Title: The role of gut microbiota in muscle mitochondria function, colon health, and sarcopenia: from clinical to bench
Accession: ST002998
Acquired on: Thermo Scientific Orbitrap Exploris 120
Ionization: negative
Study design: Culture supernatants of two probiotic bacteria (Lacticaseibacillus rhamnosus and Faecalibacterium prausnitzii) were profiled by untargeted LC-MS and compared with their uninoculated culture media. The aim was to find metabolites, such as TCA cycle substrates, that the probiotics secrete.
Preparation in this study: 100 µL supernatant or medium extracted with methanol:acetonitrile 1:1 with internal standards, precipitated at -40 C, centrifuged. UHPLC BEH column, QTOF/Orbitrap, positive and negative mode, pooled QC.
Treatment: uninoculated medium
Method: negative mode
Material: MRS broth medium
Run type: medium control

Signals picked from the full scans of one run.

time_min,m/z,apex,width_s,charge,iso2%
0.46,136.0,3.3e6,3,-,-
0.46,197.1,1.9e6,4,-,-
0.46,289.2,1.8e6,3,-,-
0.47,259.1,1.4e8,3,1,2
0.47,157.1,3.3e7,2,-,-
0.47,225.1,2.8e7,3,1,-
0.47,268.1,1.6e7,3,1,-
0.47,519.2,6.3e6,2,1,-
0.47,294.2,4.2e6,3,-,-
0.47,275.1,3.7e6,7,-,-
0.47,95.0,3.3e6,3,-,-
0.47,285.1,2.8e6,3,-,-
0.47,309.1,2.1e6,3,1,18
0.47,236.1,1.8e6,3,-,-
0.48,241.1,4.4e6,3,-,-
0.48,214.1,4.0e6,3,-,-
0.48,217.1,4.0e6,3,1,-
0.48,257.1,3.6e6,5,-,-
0.48,233.1,2.8e6,3,-,-
0.48,138.0,2.4e6,3,-,-
0.48,319.2,2.2e6,3,1,20
0.49,267.1,4.7e6,3,-,-
0.49,345.1,2.9e6,3,1,-
0.49,123.0,2.7e6,3,-,-
0.49,203.1,2.4e6,3,-,-
0.49,164.0,2.0e6,4,-,-
0.50,127.0,6.8e6,4,-,-
0.50,175.0,4.5e6,5,-,-
0.50,80.9,4.2e6,3,-,-
0.50,78.9,4.1e6,3,-,-
0.50,143.1,3.5e6,3,-,-
0.50,158.2,3.3e6,2,-,-
0.50,194.0,2.3e6,5,-,-
0.50,213.1,2.1e6,3,-,-
0.51,299.1,7.8e6,3,1,-
0.51,209.1,4.3e6,3,-,-
0.52,234.1,1.1e7,5,1,-
0.52,190.1,6.4e6,5,-,-
0.52,115.0,4.6e6,5,-,-
0.53,124.0,4.7e7,3,1,-
0.53,242.1,2.5e6,4,-,-
0.54,153.1,5.7e6,3,-,-
0.54,73.0,3.0e6,3,-,-
0.56,169.1,1.8e7,3,-,-
0.56,199.1,9.1e6,3,-,-
0.56,286.1,2.8e6,3,-,-
0.56,163.0,2.6e6,4,-,-
0.57,200.1,2.7e7,5,1,10
0.57,195.0,1.7e7,3,1,5
0.57,83.0,1.2e7,5,1,-
0.57,156.1,1.2e7,5,-,-
0.57,313.2,6.0e6,7,1,6
0.57,183.1,4.9e6,4,-,-
0.57,362.1,2.7e6,3,1,-
0.57,221.1,2.3e6,3,-,-
0.58,224.1,5.6e6,4,-,-
0.58,203.1,4.9e6,3,-,-
0.58,233.1,3.4e6,5,-,-
0.58,357.1,1.9e6,4,-,-
0.59,161.0,2.3e7,3,-,-
0.59,299.0,1.8e7,3,1,-
0.59,232.0,6.3e6,3,-,-
0.59,269.1,6.1e6,4,-,-
0.59,147.0,4.2e6,3,1,-
0.59,207.1,3.1e6,3,-,-
0.59,300.0,2.1e6,3,-,-
0.60,283.1,1.1e7,4,1,-
0.60,325.1,2.3e6,3,1,-
0.61,101.0,3.7e7,3,1,1
0.61,238.1,2.6e7,3,1,-
0.61,230.1,1.6e7,4,1,-
0.61,71.0,1.1e7,3,1,-
0.61,89.0,9.6e6,32,1,-
0.61,119.0,6.4e6,3,1,-
0.61,299.2,4.0e6,4,1,-
0.61,315.3,3.3e6,3,1,29
0.61,179.1,1.9e6,5,-,-
0.62,111.0,1.0e8,3,1,-
0.62,245.0,3.4e6,3,-,-
0.62,392.2,1.9e6,3,1,-
0.63,186.1,1.6e7,6,1,-
0.63,142.1,7.3e6,6,-,-
0.63,275.1,4.8e6,3,1,-
0.63,115.1,4.1e6,3,-,-
0.63,358.2,2.9e6,3,1,-
0.64,129.0,1.3e7,5,-,-
0.64,85.0,4.8e6,24,-,-
0.64,272.1,3.2e6,3,-,-
0.65,226.1,3.4e7,3,1,2
0.65,601.3,4.2e6,3,1,-
0.65,155.1,2.0e6,4,-,-
0.65,185.1,1.9e6,4,-,-
0.67,241.1,4.7e7,3,1,2
0.67,219.1,1.1e7,4,1,-
0.67,301.1,6.5e6,3,1,-
0.67,125.0,2.6e6,3,1,-
0.68,183.1,1.3e7,3,-,-
0.68,165.1,1.0e7,4,1,-
0.68,260.1,8.2e6,3,1,-
0.68,153.1,6.4e6,4,-,-
0.68,645.3,6.0e6,5,1,7
0.68,561.3,2.2e6,4,1,-
0.68,247.1,2.1e6,5,-,-
0.69,263.1,1.9e6,4,-,-
0.70,141.0,2.6e6,5,-,-
0.70,605.3,2.4e6,5,1,-
0.71,295.1,4.6e7,4,1,2
0.71,235.1,1.8e7,4,1,-
0.71,689.4,5.2e6,5,1,8
0.71,278.1,2.4e6,4,1,17
0.72,168.1,4.3e6,9,-,-
0.72,75.0,2.4e6,6,-,-
0.73,240.1,5.6e6,7,-,-
0.74,184.1,1.5e7,4,-,-
0.75,649.4,2.0e6,6,1,-
0.77,162.1,5.7e6,5,-,-
0.78,227.1,1.2e7,4,1,-
0.78,121.0,5.7e6,6,-,-
0.78,733.4,3.8e6,7,1,11
0.79,272.1,1.1e7,7,1,-
0.79,212.1,6.9e6,5,-,-
0.79,216.1,4.7e6,10,-,-
0.79,182.1,4.5e6,5,-,-
0.79,215.1,2.9e6,7,-,-
0.80,233.1,2.7e7,5,1,-
0.80,224.1,1.8e6,10,-,-
0.81,101.1,1.6e7,3,1,-
0.81,113.0,1.3e7,23,-,-
0.81,131.1,1.3e7,7,1,4
0.81,161.1,6.6e6,11,-,-
0.81,191.0,3.2e6,5,-,-
0.81,238.1,2.6e6,5,1,-
0.81,75.0,2.5e6,19,-,-
0.81,143.0,2.2e6,12,1,-
0.82,777.4,3.3e6,7,1,11
0.82,271.1,2.3e6,9,-,-
0.83,241.1,9.8e6,9,1,-
0.85,299.1,5.8e6,7,1,-
0.85,201.0,2.2e6,11,-,-
0.89,91.1,7.1e6,4,1,-
0.90,274.1,1.1e7,5,1,-
0.90,169.1,4.5e6,5,1,-
0.90,135.0,4.3e6,4,-,-
0.90,313.1,3.4e6,4,1,-
0.90,821.4,2.2e6,9,1,13
0.90,250.1,2.0e6,17,1,-
0.91,210.1,2.5e7,5,1,-
0.91,243.1,6.7e6,6,1,-
0.92,242.2,3.8e6,3,-,-
0.92,226.1,3.2e6,5,-,-
0.92,221.1,1.9e6,8,-,-
0.93,95.0,6.3e7,7,1,5
0.94,87.0,2.5e7,5,1,-
0.95,219.1,3.9e6,5,-,-
0.96,168.1,3.9e6,4,-,-
0.99,202.1,3.0e6,15,-,-
1.00,204.1,6.2e6,5,1,-
1.00,158.0,5.8e6,7,-,-
1.00,114.1,2.9e6,7,-,-
1.00,173.1,2.4e6,3,-,-
1.00,140.0,2.0e6,4,-,-
1.01,197.0,1.9e6,5,-,-
1.02,233.1,7.0e7,6,1,-
1.02,127.1,2.8e6,5,-,-
1.03,249.1,1.0e7,7,-,-
1.04,166.1,7.2e6,6,-,-
1.04,200.1,6.8e6,13,-,-
1.04,71.0,4.6e6,10,-,-
1.04,283.1,2.3e6,6,-,-
1.08,117.1,2.2e7,7,1,-
1.11,170.0,8.5e6,7,1,-
1.11,126.0,6.2e6,7,-,-
1.11,256.1,2.4e6,7,-,-
1.12,210.1,5.5e6,5,1,-
1.15,147.0,7.5e7,3,1,-
1.16,325.1,3.7e6,9,1,23
1.16,229.0,1.9e6,9,-,-
1.16,369.1,1.8e6,5,1,6
1.17,161.0,1.9e7,9,1,-
1.17,105.0,1.0e7,7,1,1
1.19,317.0,1.0e7,7,1,3
1.22,177.0,5.2e6,9,1,-
1.24,235.1,1.8e6,7,-,-
1.27,134.0,1.4e7,6,1,-
1.27,391.1,9.9e6,5,1,4
1.27,238.0,5.0e6,13,1,-
1.30,487.1,3.1e6,4,1,-
1.30,170.0,3.1e6,5,-,-
1.31,312.1,4.1e6,7,1,-
1.32,279.0,4.6e8,4,1,-
1.32,281.0,1.5e8,6,1,1
1.32,243.1,8.0e7,7,1,1
1.32,111.0,6.1e6,5,-,-
1.32,200.1,2.4e6,7,-,-
1.38,235.0,3.0e6,6,-,-
1.38,92.9,2.1e6,10,-,-
1.39,213.0,6.5e6,11,-,-
1.39,215.0,2.7e6,9,-,-
1.41,236.1,4.0e6,7,-,-
1.42,185.0,2.8e7,3,1,-
1.42,166.0,2.0e7,3,1,5
1.42,152.0,1.5e7,3,1,5
1.42,197.0,3.2e6,11,-,-
1.42,171.0,3.0e6,3,-,-
1.42,240.0,2.1e6,4,-,-
1.43,302.1,2.6e8,6,1,-
1.43,304.1,8.2e7,6,1,-
1.45,112.1,1.2e7,4,-,-
1.46,249.1,1.2e7,6,1,-
1.46,378.1,2.1e6,3,1,-
1.47,135.0,5.8e7,5,1,-
1.47,161.0,1.5e7,8,1,5
1.47,402.1,1.1e7,4,1,-
1.47,414.1,6.3e6,5,1,-
1.47,147.0,6.2e6,8,-,-
1.47,188.1,3.7e6,7,-,-
1.47,293.1,3.4e6,5,-,-
1.48,326.1,1.2e8,5,1,2
1.48,266.1,7.1e7,5,1,-
1.48,533.2,2.0e7,5,1,5
1.48,329.1,2.9e6,5,-,-
1.48,351.1,2.3e6,5,-,-
1.49,134.0,5.5e7,5,-,-
1.49,309.1,1.8e7,5,1,-
1.49,87.0,4.6e6,16,-,-
1.51,192.1,5.8e7,5,1,-
1.51,459.2,2.0e7,5,1,4
1.51,285.1,8.5e6,5,1,-
1.51,277.2,6.7e6,4,-,-
1.51,257.1,4.8e6,7,1,-
1.51,370.1,4.2e6,3,-,-
1.51,103.0,4.0e6,4,-,-
1.51,544.3,3.8e6,6,1,-
1.51,552.2,2.1e6,4,1,-
1.51,365.1,1.9e6,7,-,-
1.52,494.1,5.1e6,5,1,3
1.54,182.0,1.8e6,7,-,-
1.55,227.0,1.4e7,5,1,4
1.55,277.2,8.5e6,5,1,-
1.57,241.1,4.9e6,5,-,-
1.57,201.1,2.3e6,5,-,-
1.58,75.0,4.4e6,5,-,-
1.58,117.0,1.8e6,6,-,-
1.59,287.1,2.5e6,7,-,-
1.60,206.1,2.0e7,5,1,-
1.62,199.1,3.7e6,5,-,-
1.63,169.1,1.5e7,5,1,-
1.63,249.1,8.2e6,8,-,-
1.63,143.0,2.0e6,5,-,-
1.64,202.1,2.6e6,9,-,-
1.64,251.1,2.2e6,5,-,-
1.65,133.1,7.5e7,6,-,-
1.65,283.1,3.2e6,5,1,-
1.66,196.1,6.8e6,5,-,-
1.66,342.2,2.6e6,9,1,-
1.70,257.1,2.9e6,5,-,-
1.70,154.0,1.9e6,7,-,-
1.72,233.1,1.9e7,5,1,-
1.72,172.0,2.8e6,7,-,-
1.72,164.1,2.0e6,5,-,-
1.73,243.2,2.0e7,9,1,-
1.75,140.0,4.0e6,4,-,-
1.75,144.0,3.8e6,9,-,-
1.75,100.0,3.5e6,9,-,-
1.75,141.0,1.9e6,37,1,-
1.76,129.0,8.1e6,5,-,-
1.76,250.1,2.3e6,4,-,-
1.77,263.1,1.5e7,4,1,-
1.77,290.1,4.5e6,5,1,-
1.77,187.1,2.1e6,4,-,-
1.78,158.1,3.7e7,6,1,-
1.79,182.0,9.1e6,4,-,-
1.79,259.1,7.4e6,5,1,7
1.79,423.2,2.1e6,5,1,-
1.80,338.1,3.4e6,5,1,-
1.82,440.2,1.8e6,5,-,-
1.84,183.1,1.1e7,4,-,-
1.84,215.0,2.3e6,6,-,-
1.85,98.0,1.0e7,24,-,-
1.85,101.0,5.3e6,18,1,-
1.85,179.1,5.1e6,7,-,-
1.85,231.1,4.6e6,4,1,-
1.85,71.0,3.4e6,9,-,-
1.85,299.1,3.0e6,5,1,-
1.85,278.1,2.1e6,7,1,-
1.86,359.1,2.0e6,4,1,-
1.86,352.2,2.0e6,4,1,-
1.87,249.1,5.1e6,5,1,-
1.88,226.1,1.9e7,4,1,2
1.88,172.1,1.7e7,5,1,-
1.88,357.1,6.5e6,5,1,-
1.88,459.1,4.2e6,6,1,6
1.88,365.1,2.2e6,7,-,-
1.90,89.0,5.9e7,8,1,1
1.90,177.0,4.3e7,8,1,-
1.90,115.0,4.1e6,47,-,-
1.90,105.0,2.0e6,8,-,-
1.91,377.1,7.2e6,5,1,-
1.91,355.1,6.6e6,6,1,-
1.93,170.1,1.7e7,4,1,-
1.95,229.2,6.7e7,3,1,-
1.95,184.1,3.3e6,5,1,-
1.96,429.2,2.6e6,5,1,-
1.98,207.1,6.3e6,5,1,-
2.04,354.2,5.1e6,4,1,-
2.09,151.0,2.6e7,5,1,-
2.09,144.1,7.9e6,4,1,3
2.10,226.1,1.9e6,5,-,-
2.12,158.1,3.2e6,3,-,-
2.13,293.2,2.3e6,5,1,-
2.14,267.1,2.0e7,4,1,1
2.14,535.2,2.0e6,3,1,-
2.17,215.1,1.4e7,3,1,-
2.17,275.1,1.0e7,3,1,-
2.18,89.0,1.3e8,5,1,1
2.18,187.0,9.1e6,3,1,2
2.18,92.0,2.7e6,5,-,-
2.18,186.0,2.5e6,3,-,-
2.20,122.0,4.9e6,3,1,-
2.20,340.2,4.0e6,3,1,-
2.22,193.1,5.1e6,4,1,-
2.23,402.1,8.7e6,3,1,3
2.24,332.1,2.2e6,3,-,-
2.25,229.1,2.7e6,3,1,-
2.25,489.3,2.0e6,5,1,5
2.26,241.1,5.6e7,2,1,1
2.26,330.2,3.6e6,5,1,-
2.26,161.0,2.4e6,8,-,-
2.27,483.2,1.6e7,3,1,-
2.27,155.0,1.9e6,3,-,-
2.28,314.1,2.2e6,3,1,-
2.28,150.0,2.0e6,3,-,-
2.29,227.1,5.6e6,5,1,-
2.29,298.1,3.8e6,3,1,-
2.29,265.1,2.6e6,3,-,-
2.32,147.0,7.5e6,3,1,-
2.32,105.0,6.0e6,3,1,-
2.32,87.0,2.0e6,3,-,-
2.33,103.0,3.5e6,3,1,-
2.33,245.1,3.0e6,3,1,-
2.35,201.1,1.0e7,3,1,-
2.35,326.2,3.0e6,3,1,-
2.35,235.1,1.9e6,3,1,-
2.37,231.1,1.6e7,4,1,-
2.38,261.1,2.4e6,8,1,-
2.38,286.2,2.1e6,4,1,-
2.39,242.1,7.3e6,3,1,-
2.39,316.2,2.0e6,5,1,-
2.40,156.1,3.1e6,3,1,-
2.42,105.0,2.9e6,9,1,-
2.45,227.1,3.3e7,3,1,-
2.45,455.2,1.0e7,3,1,4
2.45,177.0,8.3e6,10,1,-
2.45,405.2,2.9e6,6,1,-
2.47,116.0,5.2e6,5,-,-
2.47,307.1,1.9e6,5,1,-
2.50,193.0,6.7e6,3,1,-
2.50,251.1,5.7e6,3,-,-
2.50,299.1,3.0e6,5,-,-
2.52,130.1,9.1e6,3,-,-
2.52,75.0,7.9e6,5,-,-
2.52,310.1,6.3e6,3,1,-
2.52,163.1,5.8e6,3,-,-
2.52,88.0,2.2e6,3,-,-
2.52,224.1,1.9e6,6,1,-
2.52,357.1,1.8e6,9,1,-
2.54,231.1,2.9e7,5,1,-
2.54,411.2,1.5e7,5,1,3
2.54,188.1,3.7e6,8,-,-
2.54,245.1,2.6e6,5,-,-
2.55,367.1,3.6e7,9,-,-
2.55,407.2,1.3e7,7,1,3
2.55,213.1,1.1e7,5,1,-
2.55,180.1,9.3e6,4,1,-
2.55,366.1,8.9e6,9,-,-
2.55,393.2,7.8e6,4,1,18
2.55,190.1,2.8e6,4,1,-
2.55,425.2,2.2e6,3,1,-
2.55,110.0,2.1e6,4,-,-
2.55,312.2,2.1e6,4,-,-
2.55,172.0,1.9e6,4,-,-
2.56,391.2,2.1e7,4,1,-
2.56,286.2,5.3e6,4,1,-
2.56,571.3,4.8e6,5,1,7
2.56,241.1,4.3e6,4,-,-
2.56,421.2,3.4e6,4,1,-
2.56,466.2,2.9e6,4,1,-
2.56,357.2,2.8e6,3,1,-
2.57,272.2,2.3e6,4,1,-
2.58,607.3,5.9e6,3,1,6
2.58,431.2,2.0e6,9,1,-
2.59,255.1,3.0e6,11,-,-
2.61,89.0,3.2e7,11,1,-
2.61,71.0,1.3e7,10,1,6
2.61,113.0,1.1e7,10,1,-
2.61,302.2,5.5e6,3,1,-
2.62,164.1,3.6e8,3,1,-
2.62,344.1,1.6e8,3,1,3
2.62,179.1,9.0e7,3,-,-
2.62,147.0,2.7e7,3,1,9
